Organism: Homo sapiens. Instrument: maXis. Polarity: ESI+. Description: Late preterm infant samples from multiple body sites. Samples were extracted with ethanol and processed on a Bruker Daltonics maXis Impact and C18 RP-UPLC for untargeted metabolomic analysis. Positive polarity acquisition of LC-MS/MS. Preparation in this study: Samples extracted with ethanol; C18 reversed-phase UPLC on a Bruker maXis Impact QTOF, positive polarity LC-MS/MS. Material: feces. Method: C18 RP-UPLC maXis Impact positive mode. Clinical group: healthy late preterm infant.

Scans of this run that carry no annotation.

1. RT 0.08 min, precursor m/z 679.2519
mass/charge  int
337.1046  0.51
338.1087  0.14
365.1361  1.00
366.1392  0.26
367.1372  0.03

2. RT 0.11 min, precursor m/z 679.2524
mass/charge  int
337.1038  0.55
338.1061  0.12
365.1359  1.00
366.1391  0.21

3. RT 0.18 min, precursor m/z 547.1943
mass/charge  int
233.0779  0.17
337.1039  1.00
338.1073  0.20

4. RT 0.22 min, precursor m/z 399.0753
mass/charge  int
105.0349  0.28
149.0595  1.00
160.9931  0.12
179.0012  0.29
197.0126  0.43
215.0229  0.87
216.0265  0.10
267.0546  0.11
285.0638  0.19
399.0753  0.21

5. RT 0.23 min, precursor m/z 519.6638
mass/charge  int
126.0554  0.13
138.0551  0.79
168.0653  0.34
186.0761  0.23
204.0872  0.40
261.0284  0.29
279.0385  1.00
280.0431  0.12
321.0493  0.41
447.1384  0.14

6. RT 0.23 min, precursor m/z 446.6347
mass/charge  int
126.0552  0.23
138.0554  0.78
158.9974  0.24
168.0655  0.30
191.0390  0.20
204.0858  0.26
219.0176  0.24
261.0278  0.24
279.0392  1.00
321.0487  0.21

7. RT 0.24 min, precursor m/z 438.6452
mass/charge  int
138.0548  1.00
144.0657  0.19
161.0292  0.23
168.0640  0.30
183.0497  0.21
187.0450  0.24
204.0871  0.33
245.0507  0.57
263.0612  0.63
305.0715  0.25

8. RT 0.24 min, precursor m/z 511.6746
mass/charge  int
138.0548  0.04
331.0999  0.04
347.0950  0.04
365.1056  1.00
366.1091  0.15
367.1112  0.03

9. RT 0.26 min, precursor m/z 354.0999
mass/charge  int
158.9968  0.23
161.0302  0.26
177.0067  0.27
182.0338  0.23
191.0393  1.00
200.0446  0.64
219.0183  0.40
237.0288  0.24
264.0680  0.25
279.0397  0.35

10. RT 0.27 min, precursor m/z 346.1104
mass/charge  int
97.0290  0.39
155.0192  0.37
161.0299  0.68
173.0297  0.63
183.0508  0.58
185.0298  0.60
187.0437  0.35
203.0404  0.69
245.0507  1.00
263.0609  0.44

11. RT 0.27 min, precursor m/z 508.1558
mass/charge  int
145.0498  0.09
163.0603  0.11
191.0396  0.07
200.0441  0.05
263.0610  0.04
264.0689  0.05
272.0655  0.04
362.0984  0.06
365.1054  1.00
366.1102  0.08

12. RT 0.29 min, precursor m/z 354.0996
mass/charge  int
158.9958  0.24
161.0261  0.29
177.0063  0.28
189.0069  0.24
191.0385  1.00
200.0441  0.73
219.0172  0.33
237.0282  0.26
264.0692  0.32
279.0381  0.33

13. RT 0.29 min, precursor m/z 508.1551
mass/charge  int
129.0548  0.07
138.0552  0.09
145.0495  0.17
147.0654  0.06
163.0601  0.25
191.0387  0.08
264.0676  0.06
362.0976  0.06
365.1051  1.00
366.1092  0.09

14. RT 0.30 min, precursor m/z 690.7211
mass/charge  int
126.0551  0.25
138.0547  0.22
144.0658  0.18
168.0647  0.16
186.0761  0.47
204.0865  1.00
279.0398  0.19
366.1396  0.21
374.1071  0.25
511.1632  0.33

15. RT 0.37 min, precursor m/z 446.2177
mass/charge  int
86.0977  0.52
132.1022  1.00
133.1054  0.07
149.0600  0.12

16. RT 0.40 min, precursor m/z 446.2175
mass/charge  int
86.0977  0.51
132.1022  1.00
133.1050  0.07
149.0599  0.12

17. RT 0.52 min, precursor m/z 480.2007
mass/charge  int
120.0810  1.00
121.0842  0.13
131.0478  0.03
149.0602  0.10
166.0865  1.00
167.0896  0.16
337.1046  0.05

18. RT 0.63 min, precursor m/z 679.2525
mass/charge  int
337.1043  0.54
338.1072  0.12
365.1361  1.00
366.1397  0.23

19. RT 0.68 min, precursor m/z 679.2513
mass/charge  int
337.1046  0.53
338.1062  0.10
365.1365  1.00
366.1387  0.21
367.1381  0.03

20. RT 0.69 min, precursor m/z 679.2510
mass/charge  int
337.1040  0.54
338.1084  0.12
365.1354  1.00
366.1406  0.22

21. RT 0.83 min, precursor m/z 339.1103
mass/charge  int
105.0339  0.26
163.0745  0.35
337.1051  1.00
339.1123  0.04

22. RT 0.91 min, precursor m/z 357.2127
mass/charge  int
105.0338  0.86
106.0369  0.11
139.0863  0.57
163.0758  1.00
164.0783  0.10
167.0817  0.32
209.0921  0.59
226.1192  0.22
355.2784  0.07
357.2153  0.20

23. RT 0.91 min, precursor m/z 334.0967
mass/charge  int
105.0337  0.26
149.0598  1.00
150.0633  0.13

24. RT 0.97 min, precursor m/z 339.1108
mass/charge  int
105.0351  0.37
149.0567  0.05
163.0743  0.24
183.0986  0.17
206.0920  0.15
215.0253  0.07
217.0751  0.07
285.0643  0.04
337.1056  1.00
339.1081  0.05

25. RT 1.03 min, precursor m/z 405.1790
mass/charge  int
105.0329  0.07
181.0520  0.10
199.0640  0.33
217.0747  0.89
218.0782  0.11
227.0582  0.08
235.0854  0.37
245.0695  1.00
263.0807  0.45
264.0812  0.06

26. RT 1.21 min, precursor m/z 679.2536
mass/charge  int
337.1045  0.50
338.1092  0.13
365.1355  1.00
366.1402  0.21
367.1396  0.03

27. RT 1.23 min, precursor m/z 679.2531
mass/charge  int
337.1052  0.47
338.1075  0.10
365.1366  1.00
366.1399  0.23
367.1426  0.03

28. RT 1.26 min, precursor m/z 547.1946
mass/charge  int
233.0777  0.13
337.1046  1.00
338.1079  0.20
339.1107  0.03

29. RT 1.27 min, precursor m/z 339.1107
mass/charge  int
105.0339  0.45
163.0751  0.28
215.0237  0.04
337.1053  1.00
339.1142  0.06

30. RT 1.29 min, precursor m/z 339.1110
mass/charge  int
105.0345  0.33
149.0609  0.04
163.0739  0.20
215.0240  0.04
337.1051  1.00
339.1071  0.08
